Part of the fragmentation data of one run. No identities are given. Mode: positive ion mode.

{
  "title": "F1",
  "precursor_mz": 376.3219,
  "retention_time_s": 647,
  "mz_array": [122.0147,172.1180,176.9954,179.9625,184.8841,215.1067,226.9526,232.9672,257.0683,273.2143,285.1480,288.9176,294.8028,295.1925,313.2019,314.2311,315.9339,328.2196,334.2721,337.0907,338.1694,340.2770,341.2322,347.0580,359.0650,368.9713,374.2990,376.3174],
  "intensity_array": [100,102,88,137,69,119,71,100,82,88,84,91,84,106,91,159,91,100,108,130,95,71,119,89,91,77,157,1000]
}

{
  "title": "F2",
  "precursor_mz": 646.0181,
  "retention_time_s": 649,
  "mz_array": [148.1130,151.0753,184.0651,184.0840,218.9562,254.1347,257.1832,303.1959,312.1285,325.2769,327.2288,328.2412,332.7528,345.2326,359.1216,376.3205,422.9359,484.8102,517.7881,519.1385,544.1454,557.1466,569.1659,576.6111,578.8929,606.9590,623.1772,644.0086],
  "intensity_array": [59,93,69,72,68,73,64,62,82,95,98,69,84,78,77,71,60,69,76,69,69,66,96,71,84,91,78,1000]
}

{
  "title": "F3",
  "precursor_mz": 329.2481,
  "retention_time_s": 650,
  "mz_array": [170.1887,172.1180,188.1784,200.8672,212.0065,221.1024,227.0546,241.9370,265.0556,267.9080,271.2422,278.1179,285.9115,286.2818,286.3107,287.3198,302.9638,303.7958,310.3170,314.1277,319.0367,327.1534,327.1822,327.2301,329.2451],
  "intensity_array": [68,70,62,72,61,65,39,58,82,53,57,78,55,41,209,72,45,62,68,73,46,68,61,509,1000]
}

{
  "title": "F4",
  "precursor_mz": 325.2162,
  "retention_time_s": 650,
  "mz_array": [97.0997,137.1368,186.2234,206.8828,207.0517,219.2185,268.8698,273.8430,278.1145,285.2777,286.3116,303.2965,303.8929,305.2440,306.2566,310.0927,312.2271,312.9202,314.8630,318.1238,323.2029,325.2119],
  "intensity_array": [205,353,359,231,372,423,276,404,321,417,1000,372,314,289,263,256,308,276,218,346,615,904]
}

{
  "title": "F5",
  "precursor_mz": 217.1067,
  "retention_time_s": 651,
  "mz_array": [91.0527,103.0519,128.0022,131.9934,135.0658,139.1132,147.9871,151.9450,174.0634,174.9915,186.0713,204.1212,204.1581,206.1163,211.1005,217.1048],
  "intensity_array": [134,115,83,153,109,116,66,104,128,89,247,123,94,113,85,1000]
}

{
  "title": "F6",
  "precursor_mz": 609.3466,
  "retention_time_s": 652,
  "mz_array": [199.1082,201.8387,321.2302,329.2337,337.1529,337.2077,339.9065,352.8473,376.3206,389.0706,423.2226,436.1718,463.1524,465.3822,469.4137,489.3388,497.8634,508.7618,520.7997,527.3374,540.7666,542.8002,545.9437,564.4139,569.3561,594.4869,607.3323,607.4153],
  "intensity_array": [803,788,879,773,955,591,712,1000,697,591,818,636,651,803,849,651,636,727,970,970,924,621,712,879,651,773,682,879]
}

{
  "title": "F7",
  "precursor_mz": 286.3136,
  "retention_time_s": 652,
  "mz_array": [109.1000,127.1479,131.0895,133.1001,146.9069,148.1203,154.0818,155.0814,156.0495,157.1054,173.0932,183.9409,201.8810,205.1659,211.1438,213.1701,214.1592,215.1593,219.8967,226.1677,229.1917,250.1215,254.0904,262.9214,268.3026,269.2321,284.3279,286.3098],
  "intensity_array": [42,50,52,44,35,59,39,38,52,49,65,64,50,53,41,50,36,44,47,36,51,47,43,47,37,83,44,1000]
}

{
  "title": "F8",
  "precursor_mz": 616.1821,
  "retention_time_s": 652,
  "mz_array": [193.1578,221.1409,259.2075,301.2273,315.2268,327.2001,361.2670,364.3033,376.3244,395.8200,415.9783,482.8098,498.1613,499.1563,532.3948,540.9979,541.0442,546.8647,553.4792,557.1641,558.1616,559.0226,559.1620,559.2061,568.6628,590.4227,614.3902,616.1755],
  "intensity_array": [74,81,86,66,139,86,89,74,81,70,68,80,126,76,86,72,68,64,70,376,151,66,64,72,91,81,76,1000]
}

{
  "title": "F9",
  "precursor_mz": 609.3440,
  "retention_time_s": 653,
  "mz_array": [134.1007,136.0065,210.9617,258.9672,282.9042,301.1375,318.1451,329.2372,341.2322,348.2863,380.8783,383.8748,384.8698,414.2105,422.8295,427.2566,445.3216,459.1734,467.4451,469.4050,532.7714,535.7798,542.2762,547.1580,552.9924,606.2974,607.4062,609.3392],
  "intensity_array": [114,65,62,68,62,71,71,62,125,94,91,63,62,102,85,71,80,60,76,105,62,68,82,73,70,79,62,1000]
}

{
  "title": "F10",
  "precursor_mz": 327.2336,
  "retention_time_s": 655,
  "mz_array": [173.8980,184.0704,185.1331,198.9088,223.1222,227.8859,233.9037,238.8636,254.8808,259.8871,267.2731,268.2990,280.9427,282.2685,283.9266,285.2813,286.3040,287.3163,289.2356,290.2858,298.9312,322.7657,323.1841,325.2084,325.2697,325.3307,325.3631,327.2296],
  "intensity_array": [81,63,110,71,55,81,55,45,92,95,76,69,150,39,45,190,86,106,48,87,76,39,98,66,161,60,94,1000]
}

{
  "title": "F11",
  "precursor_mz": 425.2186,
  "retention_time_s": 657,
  "mz_array": [100.9654,107.9659,139.0522,142.0059,214.9170,229.0471,247.0684,257.1896,288.9176,291.8307,293.8946,295.1959,338.9530,341.2432,342.1776,343.9913,355.8742,358.8048,359.2460,361.2140,365.2002,365.2915,385.2251,403.1348,407.1848,420.2879,422.4081,423.2674],
  "intensity_array": [778,715,984,635,1000,889,524,715,619,968,810,936,619,683,603,826,905,587,413,635,826,762,730,794,826,778,968,365]
}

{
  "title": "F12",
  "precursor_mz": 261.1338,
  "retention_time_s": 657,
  "mz_array": [47.9176,131.9728,176.0699,182.9543,198.9228,203.1413,204.1438,222.1779,224.1162,225.0438,239.0851,245.0766,251.1328,256.9375,258.8967,259.0953,259.2811,261.1323],
  "intensity_array": [91,121,91,119,87,89,129,127,93,75,129,105,91,77,91,103,73,1000]
}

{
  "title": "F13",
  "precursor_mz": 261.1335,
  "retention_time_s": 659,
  "mz_array": [97.9684,107.9700,152.9524,164.9411,171.0751,171.8517,173.1508,184.9951,188.1565,209.9541,212.9696,213.0480,216.1617,220.9367,227.1475,230.1326,238.0001,254.0745,258.2759,259.2885,261.1336],
  "intensity_array": [80,48,136,102,112,82,60,136,90,128,106,62,126,98,114,90,94,128,128,58,1000]
}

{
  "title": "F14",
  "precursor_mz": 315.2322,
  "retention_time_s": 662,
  "mz_array": [109.9957,147.8755,155.9351,158.9592,165.1073,172.8995,204.1751,229.0802,233.1555,235.8985,248.9049,250.9342,257.0938,266.9413,274.9770,276.0142,284.1474,287.8023,287.9813,297.0760,299.2513,303.1404,313.2088,315.2315],
  "intensity_array": [117,104,97,74,57,88,62,65,78,87,90,118,87,147,85,99,104,99,76,78,55,71,72,1000]
}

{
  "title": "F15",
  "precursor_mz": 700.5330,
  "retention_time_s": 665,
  "mz_array": [135.0056,184.0727,185.0843,216.9172,226.9464,273.2536,325.2799,353.8009,376.2547,392.8005,420.3081,454.2268,481.8829,483.1813,561.5189,567.4482,572.9894,616.8884,628.6838,644.0128,644.9655,650.9533,656.7700,659.2255,680.8248,684.0690,692.9883,698.4370],
  "intensity_array": [81,1000,61,81,72,75,100,67,130,78,63,66,70,60,69,93,91,78,111,160,66,85,61,61,73,93,78,60]
}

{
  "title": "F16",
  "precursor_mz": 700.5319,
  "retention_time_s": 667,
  "mz_array": [167.9786,184.0743,185.0755,186.0712,265.0879,278.2804,296.3047,325.2687,326.2811,339.2315,377.2669,382.2466,385.2914,401.0277,467.6602,481.9049,527.8537,545.9435,557.1747,560.5103,573.2659,598.8278,632.9127,637.1404,642.0527,644.0110,690.1571,700.5377],
  "intensity_array": [105,1000,132,98,119,119,96,121,170,132,190,98,145,110,110,105,132,101,114,150,145,110,119,98,145,365,168,119]
}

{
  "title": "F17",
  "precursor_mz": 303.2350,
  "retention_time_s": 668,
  "mz_array": [107.0860,109.1012,120.0900,121.0997,133.1018,135.1143,147.1158,148.1178,148.9328,163.1390,175.0836,175.1099,175.1480,181.0721,187.1151,187.1421,197.1356,203.1328,227.1804,229.1675,237.1841,241.1872,247.1716,260.2498,267.2178,274.9407,301.2161,301.2583],
  "intensity_array": [399,500,494,417,1000,667,321,339,339,405,434,357,369,345,601,327,393,333,375,381,351,321,566,428,672,381,500,339]
}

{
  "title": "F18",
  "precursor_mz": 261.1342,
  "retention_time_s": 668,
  "mz_array": [131.0826,149.0518,151.0948,158.9718,159.1223,162.9484,203.1422,220.9363,221.1467,222.1838,226.1527,227.8889,235.8954,259.2779,261.1307],
  "intensity_array": [56,115,73,54,84,96,84,62,84,160,113,109,53,56,1000]
}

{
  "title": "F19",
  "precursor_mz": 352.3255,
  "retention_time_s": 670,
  "mz_array": [95.0867,98.9815,107.9700,109.0986,121.1018,124.9938,137.1297,151.1438,155.1111,155.1483,163.1491,165.1626,181.0534,184.0740,193.1878,209.1938,251.9187,262.2408,264.2680,275.2740,279.9694,285.1748,317.2819,335.2941,336.3002,337.1307,343.7845,352.3229],
  "intensity_array": [171,136,124,146,117,127,146,134,151,146,122,191,119,328,129,119,189,141,350,134,124,129,256,1000,390,114,134,504]
}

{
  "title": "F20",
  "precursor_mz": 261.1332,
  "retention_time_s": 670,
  "mz_array": [101.9476,140.9312,141.0186,160.9223,162.0832,178.0798,179.9651,203.1427,207.9202,210.1386,222.1824,227.1444,239.0881,256.9502,257.9976,259.1176,259.2714,259.2939,261.1325],
  "intensity_array": [136,103,103,112,95,84,103,90,86,92,101,80,95,65,84,80,80,77,1000]
}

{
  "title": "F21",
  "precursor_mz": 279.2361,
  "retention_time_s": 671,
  "mz_array": [95.0888,109.0992,121.1018,123.0809,123.1168,130.0728,131.0279,135.1160,138.1360,139.1084,145.1056,151.1094,152.1141,160.0824,161.1325,172.9491,177.1409,179.1463,181.1281,187.1558,198.9367,203.1808,223.1661,243.2089,246.1400,249.1842,257.9591,279.2323],
  "intensity_array": [98,303,124,88,264,114,93,90,86,97,102,90,98,93,127,100,98,95,163,103,92,90,153,108,95,114,95,1000]
}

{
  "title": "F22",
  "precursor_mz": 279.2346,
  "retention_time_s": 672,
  "mz_array": [92.0218,95.0863,107.0893,107.9668,109.0999,109.1353,110.1030,119.0819,121.1018,122.0630,123.1168,131.0871,135.1154,149.0177,151.1471,165.1230,167.9192,173.1336,181.0774,195.1459,199.0266,213.9202,219.2124,233.0703,236.2011,237.1900,261.2184,279.2318],
  "intensity_array": [78,128,87,72,194,82,82,72,78,75,144,77,87,83,93,77,102,99,88,78,72,73,76,90,73,90,198,1000]
}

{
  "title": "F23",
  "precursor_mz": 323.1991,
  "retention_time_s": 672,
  "mz_array": [109.0978,163.0220,188.8504,190.0447,195.1347,206.9570,214.0833,219.1269,231.1631,261.2523,277.1592,278.0977,279.0377,279.1341,291.2392,302.0359,321.2347,321.2777],
  "intensity_array": [805,637,689,818,805,520,948,545,299,442,520,532,558,493,1000,883,558,584]
}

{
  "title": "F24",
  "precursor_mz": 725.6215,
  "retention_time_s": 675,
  "mz_array": [117.0905,120.0812,207.1947,220.9336,249.2439,259.1335,339.2020,366.8753,369.8393,374.3041,375.3029,376.3101,391.7401,480.4073,492.2305,496.3493,497.0239,503.4762,521.4669,542.4597,571.8465,581.7882,585.5192,625.8674,644.0032,656.8718,695.3162,723.4664],
  "intensity_array": [82,93,103,81,96,103,102,105,91,1000,187,84,81,102,81,89,96,84,81,149,93,84,79,79,82,84,89,112]
}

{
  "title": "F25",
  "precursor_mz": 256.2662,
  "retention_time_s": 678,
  "mz_array": [102.0903,120.0681,154.9005,160.9829,172.9334,203.9760,213.9194,215.1562,223.8570,232.0597,232.8790,234.9182,254.7441,256.2628],
  "intensity_array": [102,78,89,115,75,73,83,109,90,83,68,118,62,1000]
}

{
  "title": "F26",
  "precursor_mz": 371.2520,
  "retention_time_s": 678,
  "mz_array": [97.9683,107.0867,166.0650,170.1886,198.9677,211.0049,229.9152,234.9305,239.1219,241.8718,264.2707,265.8682,270.9327,282.1213,296.9284,297.9959,319.0009,326.7033,330.2597,334.1591,338.9969,348.6576,349.0024,362.7625,369.2999],
  "intensity_array": [602,680,885,602,731,757,885,692,654,616,987,743,705,602,641,923,731,680,808,1000,705,629,629,872,602]
}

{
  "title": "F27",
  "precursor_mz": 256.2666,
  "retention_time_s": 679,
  "mz_array": [89.0790,92.0581,107.0229,107.0826,111.0732,114.0929,116.1073,127.8873,133.0954,143.9978,154.9649,158.0397,158.9341,164.0452,170.9214,188.0801,195.9140,203.8823,208.9373,211.1322,212.9405,213.9145,214.2173,216.8410,230.9545,234.1655,250.9342,256.2643],
  "intensity_array": [23,23,38,29,32,35,25,28,39,24,22,22,22,35,29,33,23,33,24,32,22,31,33,22,33,29,24,1000]
}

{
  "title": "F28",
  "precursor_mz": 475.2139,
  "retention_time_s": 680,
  "mz_array": [170.1549,172.1130,197.1248,241.0060,243.2108,256.1947,258.8518,266.9283,270.2322,285.9248,306.9430,328.1799,341.8279,357.1480,357.8291,362.3609,363.1910,389.1371,391.1064,392.1777,406.0450,407.8355,409.7851,429.1385,433.2670,454.2863,472.1684,472.3025],
  "intensity_array": [652,1000,455,531,834,849,682,667,546,803,682,516,622,758,576,819,803,455,561,728,682,894,576,606,667,531,500,561]
}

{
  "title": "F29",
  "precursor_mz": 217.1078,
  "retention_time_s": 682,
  "mz_array": [107.0909,133.9693,139.8818,155.0814,157.1004,171.1210,174.9993,175.9537,178.0560,192.8701,196.9265,197.1360,206.9228,211.2132,217.1046],
  "intensity_array": [61,102,52,60,71,171,61,71,86,88,58,84,100,90,1000]
}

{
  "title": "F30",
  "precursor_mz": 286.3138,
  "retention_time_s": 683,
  "mz_array": [107.0847,121.0690,137.1368,151.1536,155.0864,159.1148,161.1320,162.9103,183.1132,185.1304,187.1750,189.1625,202.0733,206.0363,212.1514,213.0483,213.1671,219.1919,220.9278,225.8865,241.8812,252.9464,265.1268,265.9019,269.2219,269.2680,270.2224,286.3098],
  "intensity_array": [59,46,52,65,54,60,39,43,42,40,50,61,55,41,45,48,48,44,46,65,47,51,48,42,52,51,45,1000]
}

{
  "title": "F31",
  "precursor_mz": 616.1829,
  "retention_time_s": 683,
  "mz_array": [198.9762,209.1388,300.9131,320.9198,329.2408,337.1052,339.2022,357.1255,363.2745,368.0085,368.0773,377.0814,425.2432,437.9232,449.7840,466.7311,493.7509,496.1728,499.1696,523.1229,550.7524,554.7816,555.1732,555.2223,557.1633,558.1607,558.8202,606.3071],
  "intensity_array": [164,189,143,164,170,134,143,155,195,140,161,146,149,167,170,140,161,164,155,170,149,201,261,173,1000,572,143,149]
}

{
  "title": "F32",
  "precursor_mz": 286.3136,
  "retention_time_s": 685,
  "mz_array": [79.9400,109.0979,115.0493,123.0744,135.0426,140.9619,152.1118,156.9557,160.1254,163.1110,163.1478,171.0777,173.1508,175.8982,200.1626,212.9347,213.1671,217.1899,218.9974,230.2353,243.1363,245.1888,259.9224,265.9018,268.3033,273.1451,275.2509,284.2849],
  "intensity_array": [1000,811,840,724,753,681,536,710,753,724,753,623,782,666,493,608,855,826,696,869,1000,811,464,536,493,579,579,507]
}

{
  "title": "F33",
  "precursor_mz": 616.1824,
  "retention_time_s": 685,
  "mz_array": [173.1063,193.0581,203.9533,220.9337,259.9384,262.8568,264.0423,321.2443,325.2159,329.8947,331.8640,414.8790,424.8568,449.1261,475.9946,478.0027,486.1388,498.1562,527.1452,539.9984,548.0007,555.1650,557.1579,558.1656,559.8085,560.1758,597.3092,614.1754],
  "intensity_array": [151,182,179,220,192,155,172,175,172,247,244,179,151,165,172,172,189,419,148,172,172,320,1000,278,175,162,213,443]
}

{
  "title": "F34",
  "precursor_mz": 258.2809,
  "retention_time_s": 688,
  "mz_array": [126.9685,140.9158,142.9776,168.8905,174.9968,207.8830,216.8881,219.1124,225.1305,228.8936,234.9032,236.9544,239.2391,240.2652,250.9380,256.2671,258.2774],
  "intensity_array": [159,395,452,414,172,242,287,299,274,357,331,299,185,293,172,338,1000]
}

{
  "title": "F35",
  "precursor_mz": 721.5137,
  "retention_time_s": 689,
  "mz_array": [128.9541,156.9633,166.0908,184.0769,220.0473,268.8797,270.9952,306.8560,313.2337,346.9470,357.2460,557.7953,562.8832,583.5087,618.6153,633.3237,634.4510,639.7098,644.0073,648.2656,649.0107,677.5062,679.4708,713.3643,713.7737,719.5329,719.5818,721.5043],
  "intensity_array": [111,121,175,175,130,111,161,137,123,140,109,175,130,109,107,114,147,107,111,149,123,121,109,140,171,126,109,1000]
}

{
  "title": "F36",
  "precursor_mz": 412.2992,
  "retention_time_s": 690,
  "mz_array": [107.9680,125.0050,149.0932,153.0214,198.9638,225.1274,234.1839,248.1457,265.0880,287.1309,295.1173,311.2958,312.2903,339.8917,342.2366,351.2304,359.2423,366.9023,371.3721,372.2701,376.3179,377.3215,378.3194,389.0587,389.2746,390.1901,410.2305,412.2962],
  "intensity_array": [96,123,88,96,109,98,104,111,104,158,104,84,100,105,105,100,111,98,98,139,1000,461,133,131,117,100,86,402]
}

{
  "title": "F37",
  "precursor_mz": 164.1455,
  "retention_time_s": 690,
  "mz_array": [95.0475,130.9665,133.0312,134.0962,135.1036,136.1046,145.9532,146.0951,148.1132,149.1126,150.9555,164.1429],
  "intensity_array": [100,97,114,113,203,158,114,106,95,53,92,1000]
}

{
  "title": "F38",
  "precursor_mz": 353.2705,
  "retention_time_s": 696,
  "mz_array": [95.0844,113.9909,120.9793,149.1442,156.1042,185.1440,187.0172,189.1324,195.1377,198.0565,200.0444,203.9960,228.9206,236.2319,262.2410,264.2695,265.2692,273.1815,294.1949,295.1960,304.2295,305.2401,307.2535,310.2238,313.2815,318.2800,324.7030,353.2658],
  "intensity_array": [166,106,123,136,106,127,102,97,99,102,106,119,110,104,119,140,119,123,121,110,134,108,106,123,108,97,138,1000]
}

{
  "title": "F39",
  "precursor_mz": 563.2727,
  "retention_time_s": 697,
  "mz_array": [158.9593,175.1311,227.1356,273.1091,296.8979,305.9224,360.8700,364.1172,390.0722,419.2035,430.8720,453.2649,472.7656,475.1963,493.7732,494.1270,499.2054,502.1845,503.7109,504.2446,505.2576,518.3409,519.5741,521.1540,544.5171,548.2106,561.3260,563.2654],
  "intensity_array": [102,96,137,98,87,120,91,105,94,98,100,107,81,135,98,118,139,94,118,98,107,131,131,83,85,102,87,1000]
}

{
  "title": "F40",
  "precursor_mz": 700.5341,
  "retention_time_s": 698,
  "mz_array": [124.9968,139.1109,155.0071,158.9919,181.1205,184.0736,185.0733,227.1116,232.1387,278.1776,325.2617,367.1998,370.2034,372.8771,373.2059,376.2599,384.1674,448.2832,459.2247,472.0260,522.1221,559.5073,562.5290,571.6943,617.1905,637.9949,644.0004,685.5434],
  "intensity_array": [275,98,88,88,110,1000,92,163,120,110,297,130,86,108,221,116,98,118,98,129,104,185,96,96,92,96,167,90]
}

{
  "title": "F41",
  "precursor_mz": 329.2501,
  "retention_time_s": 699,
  "mz_array": [105.0707,109.1042,121.0989,131.0843,133.0611,135.1213,147.1165,163.0704,163.1535,167.1414,169.0992,173.1354,175.1478,179.1070,183.1163,185.1326,191.1103,215.1803,219.1339,223.1461,241.2008,245.1513,269.1864,269.2274,269.9412,293.2245,311.2408,327.2319],
  "intensity_array": [503,827,597,518,511,662,568,511,525,482,511,806,748,503,475,1000,755,611,655,475,482,964,525,763,496,676,640,518]
}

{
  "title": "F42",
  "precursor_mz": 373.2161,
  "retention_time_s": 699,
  "mz_array": [124.0456,132.8891,151.0338,188.9600,193.0278,202.1243,229.9180,240.2343,240.9629,243.9501,245.9342,252.9370,257.1035,290.9916,313.2512,328.9953,331.2118,336.3202,337.8401,338.7479,338.8468,345.2142,349.0027,351.8946,355.9381,364.8771,367.2378,371.1842],
  "intensity_array": [1000,642,642,753,481,753,765,667,506,741,593,704,543,519,667,605,839,432,481,580,444,506,667,580,654,728,506,481]
}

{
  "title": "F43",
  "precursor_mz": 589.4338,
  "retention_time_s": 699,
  "mz_array": [123.1164,140.0749,180.1388,206.1535,234.8300,251.0793,257.9530,301.1445,338.0999,338.9824,340.8867,350.9656,368.1957,373.2160,375.8922,385.2056,424.2589,449.8858,475.2787,498.0365,505.8795,532.1101,547.0369,549.3621,559.0085,586.0496,587.0391,589.4263],
  "intensity_array": [82,85,76,69,75,54,84,76,65,79,60,53,91,74,68,68,62,57,50,53,69,69,53,69,50,82,85,1000]
}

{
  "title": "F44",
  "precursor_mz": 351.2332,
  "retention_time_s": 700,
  "mz_array": [125.0005,126.0038,135.0311,151.0435,175.0284,184.0759,197.8521,211.0918,229.0953,239.0605,263.0958,264.2655,307.1209,307.9306,309.1331,309.2200,309.3326,313.3181,315.2092,316.9216,324.2835,328.9484,331.2572,331.3169,339.6643,349.1830,349.2748,351.2281],
  "intensity_array": [49,40,40,47,45,40,40,42,45,53,54,46,46,42,40,73,52,42,48,43,50,61,40,42,43,80,43,1000]
}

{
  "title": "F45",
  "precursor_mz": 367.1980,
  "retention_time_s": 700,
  "mz_array": [105.0046,112.9204,112.9881,139.0053,149.0349,152.0127,159.1174,167.9813,169.0146,184.0975,197.0543,209.0489,210.0493,210.1012,213.0946,239.9661,243.0527,299.1964,303.1301,325.2088,329.2381,330.3251,331.2336,345.2031,348.8660,357.0842,365.1384,367.1966],
  "intensity_array": [100,107,114,109,103,116,98,98,109,82,128,91,82,119,117,126,117,96,95,110,151,112,84,84,84,116,327,1000]
}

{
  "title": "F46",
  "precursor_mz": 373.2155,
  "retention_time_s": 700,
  "mz_array": [118.0746,153.9781,159.0923,177.1596,179.0027,212.9813,225.1961,229.1164,229.9261,244.9054,247.9314,271.9297,286.9927,289.1410,312.9554,314.8630,327.9493,329.2409,341.8281,346.0726,349.0036,354.2131,367.1904,368.7573,371.1843,371.2499,371.3185,373.2120],
  "intensity_array": [84,87,75,93,64,75,153,80,90,64,101,90,91,97,85,80,72,64,74,74,84,69,93,75,88,71,77,1000]
}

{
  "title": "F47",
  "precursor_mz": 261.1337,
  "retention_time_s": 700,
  "mz_array": [115.0515,145.0146,171.1195,191.0064,222.0860,222.1849,231.1089,240.0709,258.2791,259.0890,259.1498,259.2063,261.1307],
  "intensity_array": [119,83,89,109,46,197,78,117,56,68,52,107,1000]
}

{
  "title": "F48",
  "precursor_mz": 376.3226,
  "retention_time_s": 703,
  "mz_array": [56.0384,160.9198,203.1355,219.0916,220.1770,287.8899,295.0966,313.2051,314.9792,329.9126,374.2238,374.2692,376.3206],
  "intensity_array": [92,111,73,48,82,92,84,80,100,79,77,117,1000]
}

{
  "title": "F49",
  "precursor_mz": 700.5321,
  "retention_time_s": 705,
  "mz_array": [98.9835,121.1056,124.9935,184.0739,185.0762,185.1548,186.0821,210.1184,226.9525,275.9712,292.2762,325.2738,326.2719,337.2843,339.2828,360.2652,383.3212,391.7719,548.8256,552.9876,560.5150,562.1087,596.9202,634.8417,644.0461,681.8068,698.3951,700.5217],
  "intensity_array": [113,139,118,1000,248,111,124,118,124,158,105,268,118,120,105,118,109,109,107,107,105,118,116,109,126,111,116,178]
}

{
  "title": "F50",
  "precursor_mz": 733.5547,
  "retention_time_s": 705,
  "mz_array": [184.0717,185.0794,263.8742,346.9431,369.7477,376.3189,431.8762,463.9534,499.1651,555.1050,561.9153,567.3299,579.8940,588.5284,606.8069,621.8663,629.1731,667.6889,671.1904,687.1698,689.9584,696.2247,704.5728,719.2175,730.5881,731.5454,731.6046,733.5458],
  "intensity_array": [1000,119,86,121,102,137,107,95,102,107,116,135,121,95,93,116,100,98,91,102,128,100,137,88,212,100,105,277]
}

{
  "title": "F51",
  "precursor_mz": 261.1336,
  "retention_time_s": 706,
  "mz_array": [105.0025,132.0368,133.9763,185.8948,200.1513,206.1363,222.1745,245.1202,259.0633,259.0857,259.1337,259.2118,259.2827,261.1298],
  "intensity_array": [57,70,70,55,94,102,46,49,61,65,59,80,84,1000]
}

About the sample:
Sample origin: Actinomyces naeslundii
Mass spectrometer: maXis
Medium: SHI medium
Material: bacterial culture extract
Project: Actinomyces naeslundi oral isolate
Keywords: oral bacteria lcms
MassIVE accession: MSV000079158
